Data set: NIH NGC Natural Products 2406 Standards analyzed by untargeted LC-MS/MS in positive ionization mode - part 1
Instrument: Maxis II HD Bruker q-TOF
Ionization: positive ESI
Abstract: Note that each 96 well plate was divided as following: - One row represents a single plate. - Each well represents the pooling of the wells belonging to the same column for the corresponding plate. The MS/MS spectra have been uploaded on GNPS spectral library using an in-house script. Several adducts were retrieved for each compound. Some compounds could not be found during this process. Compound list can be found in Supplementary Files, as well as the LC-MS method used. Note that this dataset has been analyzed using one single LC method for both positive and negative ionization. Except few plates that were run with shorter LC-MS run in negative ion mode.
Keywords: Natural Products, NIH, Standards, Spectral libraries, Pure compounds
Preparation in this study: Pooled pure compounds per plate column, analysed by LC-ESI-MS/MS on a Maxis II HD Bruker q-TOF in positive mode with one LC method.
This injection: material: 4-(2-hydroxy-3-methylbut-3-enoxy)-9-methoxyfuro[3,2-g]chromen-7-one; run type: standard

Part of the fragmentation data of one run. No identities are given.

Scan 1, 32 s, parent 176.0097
86.004; 12 | 86.994; 5 | 94.965; 4 | 95.009; 100 | 96.007; 4 | 97.003; 4 | 104.014; 35 | 107.007; 4 | 108.016; 7 | 116.006; 47 | 118.990; 3 | 125.011; 16 | 146.008; 5

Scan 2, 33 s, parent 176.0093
77.987; 6 | 86.003; 28 | 86.995; 5 | 95.009; 100 | 96.008; 15 | 104.014; 25 | 105.017; 3 | 107.001; 7 | 116.007; 27 | 125.013; 7 | 146.009; 6

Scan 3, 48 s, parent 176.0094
76.997; 6 | 86.004; 15 | 86.993; 5 | 95.009; 100 | 95.042; 3 | 96.003; 9 | 97.005; 7 | 104.013; 39 | 107.000; 4 | 116.007; 25 | 125.009; 8 | 146.005; 6

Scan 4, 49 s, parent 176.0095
76.997; 5 | 86.003; 28 | 86.994; 12 | 91.001; 4 | 95.009; 100 | 95.995; 5 | 96.008; 7 | 97.000; 4 | 104.014; 60 | 107.001; 3 | 116.005; 25 | 118.991; 5 | 125.012; 7

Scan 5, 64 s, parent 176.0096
69.987; 4 | 76.997; 11 | 77.990; 12 | 79.989; 7 | 86.003; 28 | 86.994; 12 | 95.010; 100 | 96.000; 15 | 102.952; 4 | 104.014; 86 | 105.016; 5 | 116.005; 15 | 125.011; 19 | 146.007; 10

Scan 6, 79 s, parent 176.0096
76.998; 10 | 77.985; 7 | 86.003; 28 | 86.993; 17 | 92.073; 5 | 95.010; 100 | 96.000; 46 | 102.951; 5 | 104.015; 70 | 109.987; 12 | 116.006; 31 | 117.999; 6 | 125.011; 16 | 146.006; 10

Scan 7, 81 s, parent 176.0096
72.991; 6 | 76.996; 5 | 82.911; 5 | 86.002; 10 | 86.993; 10 | 88.882; 5 | 94.988; 8 | 95.008; 100 | 96.000; 23 | 104.014; 46 | 109.989; 5 | 116.006; 19 | 125.011; 9 | 146.006; 5

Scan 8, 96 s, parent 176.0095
75.082; 5 | 76.997; 8 | 86.002; 33 | 86.992; 5 | 94.986; 8 | 95.009; 100 | 96.008; 6 | 97.995; 4 | 102.951; 4 | 104.014; 40 | 108.009; 6 | 116.006; 35 | 125.011; 11 | 146.009; 16

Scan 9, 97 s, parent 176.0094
77.000; 7 | 77.986; 7 | 86.004; 28 | 86.977; 7 | 86.993; 14 | 94.959; 3 | 94.983; 7 | 95.010; 100 | 95.090; 3 | 96.004; 11 | 104.013; 40 | 116.006; 15 | 125.010; 12 | 146.008; 11

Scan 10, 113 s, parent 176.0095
86.003; 25 | 86.993; 10 | 95.009; 100 | 96.008; 4 | 102.020; 3 | 104.015; 40 | 106.999; 6 | 116.004; 14 | 125.011; 13 | 146.010; 5

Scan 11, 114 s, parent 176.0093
76.988; 4 | 86.004; 24 | 86.989; 4 | 95.009; 100 | 96.004; 24 | 104.015; 35 | 108.995; 6 | 116.006; 16 | 117.999; 3 | 146.006; 12 | 155.002; 3

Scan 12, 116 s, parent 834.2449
229.048; 100 | 230.052; 12 | 247.057; 4 | 391.102; 32 | 392.107; 4

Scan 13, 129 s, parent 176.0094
73.084; 4 | 86.003; 26 | 86.993; 7 | 95.009; 100 | 96.008; 9 | 104.014; 50 | 105.012; 3 | 116.006; 10 | 125.010; 12 | 138.972; 4 | 146.005; 5

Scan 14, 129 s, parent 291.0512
137.020; 4 | 146.038; 12 | 174.028; 8 | 202.023; 17 | 205.014; 20 | 223.023; 12 | 230.021; 39 | 231.025; 9 | 247.020; 7 | 248.030; 5 | 258.017; 16 | 276.026; 100 | 277.030; 12 | 291.049; 76

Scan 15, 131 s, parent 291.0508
160.022; 17 | 165.024; 9 | 202.028; 6 | 205.014; 23 | 223.021; 36 | 230.021; 11 | 231.023; 10 | 235.031; 17 | 248.029; 7 | 258.016; 28 | 272.166; 8 | 276.021; 100 | 277.026; 8 | 291.050; 73

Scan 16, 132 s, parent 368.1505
137.059; 26 | 143.069; 5 | 145.097; 4 | 188.074; 8 | 195.068; 3 | 216.064; 31 | 217.071; 36 | 218.157; 5 | 231.089; 82 | 232.096; 5 | 233.107; 4 | 234.140; 4 | 238.098; 4 | 368.149; 100

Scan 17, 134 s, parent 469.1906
79.021; 6 | 129.068; 6 | 131.085; 5 | 141.071; 6 | 157.063; 11 | 158.068; 5 | 159.079; 7 | 169.064; 5 | 174.065; 16 | 175.075; 5 | 189.089; 33 | 201.090; 11 | 219.101; 100 | 220.105; 11

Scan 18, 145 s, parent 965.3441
177.053; 5 | 229.049; 100 | 230.052; 12 | 391.102; 26

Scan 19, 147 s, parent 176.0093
78.016; 4 | 86.004; 41 | 86.992; 4 | 95.009; 100 | 95.998; 12 | 104.015; 52 | 116.006; 48 | 118.000; 3 | 120.961; 4 | 125.011; 11 | 146.008; 13

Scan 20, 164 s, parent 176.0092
77.000; 10 | 86.003; 27 | 86.989; 4 | 95.009; 100 | 95.998; 11 | 97.000; 3 | 104.014; 40 | 116.005; 19 | 125.011; 20 | 146.005; 7

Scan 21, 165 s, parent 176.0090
76.998; 4 | 77.987; 5 | 86.004; 34 | 86.992; 6 | 95.008; 100 | 96.000; 20 | 104.013; 63 | 105.012; 6 | 107.988; 4 | 116.005; 26 | 125.010; 9 | 137.003; 5

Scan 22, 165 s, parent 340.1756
122.037; 10 | 131.049; 41 | 137.059; 100 | 138.063; 7 | 142.078; 5 | 161.058; 5 | 163.074; 22 | 164.082; 11 | 185.094; 6 | 203.097; 7 | 217.125; 6 | 227.105; 6 | 245.119; 7 | 263.128; 21

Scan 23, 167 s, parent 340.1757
103.052; 11 | 121.064; 7 | 122.036; 17 | 131.047; 34 | 134.975; 6 | 137.058; 100 | 163.074; 23 | 169.069; 6 | 175.073; 6 | 191.070; 6 | 217.121; 19 | 227.105; 6 | 263.126; 13 | 264.134; 8

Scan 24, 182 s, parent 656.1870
201.016; 3 | 203.032; 5 | 231.027; 24 | 254.017; 4 | 269.079; 4 | 299.090; 5 | 305.056; 5 | 317.101; 3 | 336.075; 3 | 339.083; 100 | 340.086; 26

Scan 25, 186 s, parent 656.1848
201.019; 7 | 203.033; 7 | 215.033; 5 | 231.027; 46 | 232.030; 4 | 254.018; 10 | 269.075; 4 | 299.087; 12 | 305.052; 9 | 317.099; 7 | 323.069; 5 | 339.083; 100 | 340.088; 33 | 341.096; 4

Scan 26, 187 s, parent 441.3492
83.047; 38 | 97.031; 11 | 122.060; 25 | 123.116; 15 | 136.067; 12 | 151.036; 13 | 215.142; 12 | 233.034; 11 | 258.185; 17 | 277.216; 11 | 296.230; 11 | 314.236; 19 | 421.066; 22 | 441.348; 100

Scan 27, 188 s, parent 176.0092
86.004; 24 | 86.995; 5 | 95.009; 100 | 96.003; 11 | 104.014; 36 | 106.999; 4 | 116.003; 25 | 117.000; 4 | 118.943; 4 | 118.996; 4 | 125.011; 13 | 145.982; 3 | 146.007; 8

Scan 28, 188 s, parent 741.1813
83.049; 11 | 111.043; 3 | 135.044; 5 | 145.028; 7 | 147.043; 63 | 163.038; 100 | 164.041; 6 | 273.077; 3 | 275.087; 6 | 287.052; 5 | 291.086; 12 | 455.132; 11 | 456.135; 4

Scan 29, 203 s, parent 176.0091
76.994; 7 | 86.004; 34 | 86.918; 3 | 86.985; 6 | 90.985; 5 | 95.009; 100 | 96.008; 5 | 104.015; 56 | 105.010; 7 | 113.005; 3 | 116.005; 16 | 125.012; 14 | 146.007; 9

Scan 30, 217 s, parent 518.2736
86.096; 22 | 95.083; 11 | 184.073; 100 | 263.236; 12 | 317.094; 13 | 318.106; 9 | 327.123; 12 | 332.123; 17 | 337.142; 9 | 359.147; 14 | 369.171; 15 | 370.175; 14 | 401.196; 53 | 483.236; 10
